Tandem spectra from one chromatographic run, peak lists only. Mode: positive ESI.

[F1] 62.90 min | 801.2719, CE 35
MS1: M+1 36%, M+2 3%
(783.410,118)  (782.401,30)  (725.410,92)  (724.576,43)  (671.331,1000)  (670.333,216)  (653.374,415)  (652.485,121)  (595.385,164)  (594.706,64)
(577.274,227)  (576.185,40)  (549.336,52)  (291.235,60)

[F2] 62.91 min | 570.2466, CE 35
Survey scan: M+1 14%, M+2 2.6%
(552.438,251)  (551.345,1000)  (475.295,137)  (439.162,61)  (421.277,282)  (405.313,181)  (404.321,78)  (403.276,236)  (317.205,143)  (277.156,82)
(275.241,90)  (273.167,96)  (235.071,56)  (181.079,96)

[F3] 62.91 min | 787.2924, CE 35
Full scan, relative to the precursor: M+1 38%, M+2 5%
(769.549,57)  (711.459,29)  (657.424,1000)  (656.430,207)  (639.417,136)  (587.326,53)  (581.389,82)  (563.417,29)  (511.419,74)  (493.378,32)
(457.268,79)  (381.280,35)  (329.229,142)  (277.127,28)

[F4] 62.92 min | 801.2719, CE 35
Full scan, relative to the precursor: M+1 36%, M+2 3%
(784.445,65)  (783.441,134)  (726.411,44)  (725.305,104)  (672.369,298)  (671.345,1000)  (654.368,169)  (653.380,452)  (596.292,44)  (595.304,169)
(578.390,65)  (577.316,217)  (549.384,49)  (291.208,61)

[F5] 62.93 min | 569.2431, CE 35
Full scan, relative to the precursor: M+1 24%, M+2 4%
(551.347,1000)  (550.447,212)  (493.283,52)  (475.327,183)  (421.382,285)  (420.432,54)  (405.296,184)  (403.285,284)  (317.224,117)  (277.181,58)
(275.172,106)  (273.144,108)  (241.173,55)  (181.059,86)

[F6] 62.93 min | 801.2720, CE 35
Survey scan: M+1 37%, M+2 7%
(783.420,147)  (725.330,116)  (724.362,41)  (671.358,1000)  (670.526,355)  (653.392,543)  (652.530,149)  (595.331,190)  (577.315,274)  (576.260,43)
(567.424,57)  (549.257,44)  (471.402,40)  (291.270,79)

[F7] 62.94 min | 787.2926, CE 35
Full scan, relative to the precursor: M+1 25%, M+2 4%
(769.573,47)  (768.773,24)  (711.384,33)  (657.411,1000)  (656.488,274)  (639.408,165)  (638.572,49)  (587.335,55)  (581.409,76)  (580.738,32)
(563.405,27)  (511.391,72)  (457.336,68)  (329.248,143)

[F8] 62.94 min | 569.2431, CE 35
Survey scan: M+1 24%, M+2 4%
(552.460,219)  (551.317,1000)  (475.333,145)  (439.153,58)  (422.315,62)  (421.279,268)  (405.291,166)  (404.422,64)  (403.279,241)  (317.292,94)
(277.139,62)  (275.193,96)  (273.179,68)  (181.047,79)

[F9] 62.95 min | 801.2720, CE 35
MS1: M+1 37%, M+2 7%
(784.433,44)  (783.370,126)  (726.305,39)  (725.277,107)  (672.362,337)  (671.335,1000)  (654.383,199)  (653.362,454)  (596.271,50)  (595.229,158)
(578.316,53)  (577.293,235)  (567.370,40)  (291.254,67)

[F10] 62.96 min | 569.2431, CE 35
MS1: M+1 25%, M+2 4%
(551.388,1000)  (550.509,233)  (475.285,179)  (421.289,321)  (420.323,78)  (405.279,219)  (403.304,299)  (317.270,139)  (277.094,56)  (275.148,133)
(273.190,126)  (241.269,55)  (235.172,60)  (181.118,86)

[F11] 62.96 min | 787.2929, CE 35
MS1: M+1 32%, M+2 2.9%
(769.509,43)  (711.472,33)  (657.417,1000)  (656.408,219)  (639.426,153)  (638.356,38)  (587.295,43)  (581.429,70)  (580.477,17)  (563.450,26)
(511.360,46)  (457.256,66)  (381.211,18)  (329.238,109)

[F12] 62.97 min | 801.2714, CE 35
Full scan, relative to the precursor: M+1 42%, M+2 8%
(783.441,146)  (725.375,121)  (671.364,1000)  (670.442,294)  (653.469,427)  (652.568,121)  (595.330,177)  (594.500,39)  (577.386,261)  (576.275,41)
(567.357,48)  (549.379,40)  (471.260,44)  (291.263,81)

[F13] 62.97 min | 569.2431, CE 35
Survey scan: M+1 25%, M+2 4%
(552.410,239)  (551.355,1000)  (475.332,160)  (439.136,68)  (422.428,59)  (421.283,290)  (405.353,163)  (404.375,72)  (403.289,239)  (317.204,112)
(277.145,86)  (275.160,108)  (273.179,94)  (181.016,104)

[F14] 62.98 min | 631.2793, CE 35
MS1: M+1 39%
(613.353,35)  (612.605,19)  (599.297,1000)  (598.412,204)  (581.423,42)  (567.398,565)  (566.549,109)  (549.388,24)  (501.430,15)  (491.332,26)
(469.399,144)  (437.271,120)  (387.256,16)  (257.193,15)

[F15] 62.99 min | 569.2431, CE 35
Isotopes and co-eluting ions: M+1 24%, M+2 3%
(551.343,1000)  (550.493,264)  (475.305,166)  (421.316,328)  (420.175,70)  (405.354,180)  (404.749,66)  (403.340,250)  (317.278,116)  (277.134,71)
(275.233,139)  (273.171,105)  (235.078,55)  (181.055,87)

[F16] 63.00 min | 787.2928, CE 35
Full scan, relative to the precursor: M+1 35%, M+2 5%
(769.469,40)  (711.438,22)  (657.426,1000)  (656.390,173)  (639.423,184)  (638.422,39)  (587.220,35)  (581.383,77)  (580.591,20)  (563.469,46)
(553.526,15)  (511.214,47)  (457.290,56)  (329.251,103)

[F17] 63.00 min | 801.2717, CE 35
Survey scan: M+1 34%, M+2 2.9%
(783.417,153)  (782.355,49)  (725.369,92)  (707.502,40)  (671.373,1000)  (670.423,283)  (653.398,479)  (652.282,96)  (595.269,194)  (577.308,208)
(576.493,64)  (567.250,52)  (549.318,42)  (291.219,65)

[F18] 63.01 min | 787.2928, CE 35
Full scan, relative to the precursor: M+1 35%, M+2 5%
(769.424,33)  (711.354,38)  (658.398,131)  (657.433,1000)  (640.393,25)  (639.421,175)  (587.344,38)  (581.363,78)  (563.360,32)  (511.329,38)
(457.357,55)  (330.258,15)  (329.251,98)  (277.269,14)

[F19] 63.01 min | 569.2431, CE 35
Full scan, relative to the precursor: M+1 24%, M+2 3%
(552.450,288)  (551.320,1000)  (475.341,151)  (439.206,81)  (422.334,69)  (421.315,274)  (405.316,168)  (404.332,79)  (403.269,238)  (317.250,98)
(277.121,67)  (275.227,94)  (273.234,81)  (180.996,89)

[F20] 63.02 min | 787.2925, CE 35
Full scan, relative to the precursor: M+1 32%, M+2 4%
(769.498,29)  (711.418,28)  (657.409,1000)  (656.571,240)  (639.413,162)  (638.672,51)  (587.313,35)  (581.353,96)  (580.419,19)  (563.301,41)
(511.318,45)  (457.309,54)  (381.146,18)  (329.310,99)

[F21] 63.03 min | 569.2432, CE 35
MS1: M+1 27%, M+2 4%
(551.415,1000)  (550.325,214)  (475.346,167)  (439.285,59)  (421.275,319)  (420.399,84)  (405.289,183)  (403.260,297)  (317.348,134)  (277.115,67)
(275.166,117)  (273.237,93)  (235.042,60)  (181.075,87)

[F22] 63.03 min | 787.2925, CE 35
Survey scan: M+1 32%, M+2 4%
(769.405,36)  (711.349,35)  (658.382,125)  (657.371,1000)  (640.394,26)  (639.418,182)  (587.360,38)  (581.351,84)  (563.367,34)  (535.397,13)
(511.319,39)  (457.311,51)  (330.266,17)  (329.241,90)

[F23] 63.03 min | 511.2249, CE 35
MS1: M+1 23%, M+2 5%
(493.278,1000)  (465.318,94)  (447.358,52)  (405.440,185)  (404.836,52)  (387.358,40)  (363.292,68)  (319.348,42)  (317.260,44)  (293.290,63)
(275.185,208)  (273.142,30)  (241.146,84)  (219.117,184)

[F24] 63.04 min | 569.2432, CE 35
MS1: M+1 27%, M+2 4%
(552.416,274)  (551.324,1000)  (475.301,146)  (439.166,82)  (422.242,88)  (421.297,315)  (405.300,176)  (404.223,59)  (403.233,246)  (317.249,121)
(277.163,83)  (275.204,84)  (273.144,113)  (181.111,85)

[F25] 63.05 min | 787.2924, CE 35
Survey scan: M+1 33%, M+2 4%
(769.443,34)  (711.405,44)  (658.393,22)  (657.449,1000)  (656.666,275)  (639.448,217)  (638.508,38)  (587.414,38)  (581.393,85)  (580.629,22)
(563.363,33)  (511.415,49)  (457.243,66)  (329.246,102)

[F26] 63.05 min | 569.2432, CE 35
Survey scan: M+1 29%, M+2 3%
(551.410,1000)  (550.324,207)  (475.269,159)  (439.177,83)  (421.374,275)  (420.464,88)  (405.185,260)  (403.293,227)  (317.235,140)  (276.996,71)
(275.146,115)  (273.230,108)  (235.154,67)  (181.033,81)

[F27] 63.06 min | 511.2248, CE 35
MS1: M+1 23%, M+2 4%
(493.262,1000)  (475.427,36)  (465.356,102)  (447.379,64)  (405.288,265)  (387.309,54)  (363.299,89)  (319.236,31)  (317.364,32)  (293.146,86)
(275.218,199)  (273.201,38)  (241.165,100)  (219.165,203)

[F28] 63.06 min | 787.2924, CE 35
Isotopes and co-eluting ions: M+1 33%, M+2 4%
(769.485,34)  (711.363,29)  (658.422,187)  (657.409,1000)  (640.419,32)  (639.399,165)  (587.342,40)  (582.379,16)  (581.351,73)  (563.322,36)
(511.392,36)  (457.318,54)  (330.243,19)  (329.237,104)

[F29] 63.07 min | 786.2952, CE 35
(768.485,42)  (657.382,289)  (656.453,1000)  (655.565,173)  (639.421,48)  (638.422,144)  (637.691,44)  (581.349,52)  (580.379,87)  (511.335,40)
(457.313,51)  (456.303,43)  (329.342,108)  (328.255,90)

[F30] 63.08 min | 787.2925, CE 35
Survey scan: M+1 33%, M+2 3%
(769.537,31)  (711.379,37)  (658.367,20)  (657.446,1000)  (656.654,255)  (639.424,203)  (638.544,35)  (587.274,30)  (581.326,95)  (563.341,42)
(535.398,21)  (511.240,46)  (457.360,52)  (329.338,105)

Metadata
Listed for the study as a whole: Petroselinum crispum, blank sample
Acquired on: LTQ-FT (Thermo Fisher Scientific)
This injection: organism: Petroselinum crispum; cultivar: Paramount; treatment: cultivation shelf grown, 15N labeled; tissue: root
Data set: LC-MS analysis of parsley
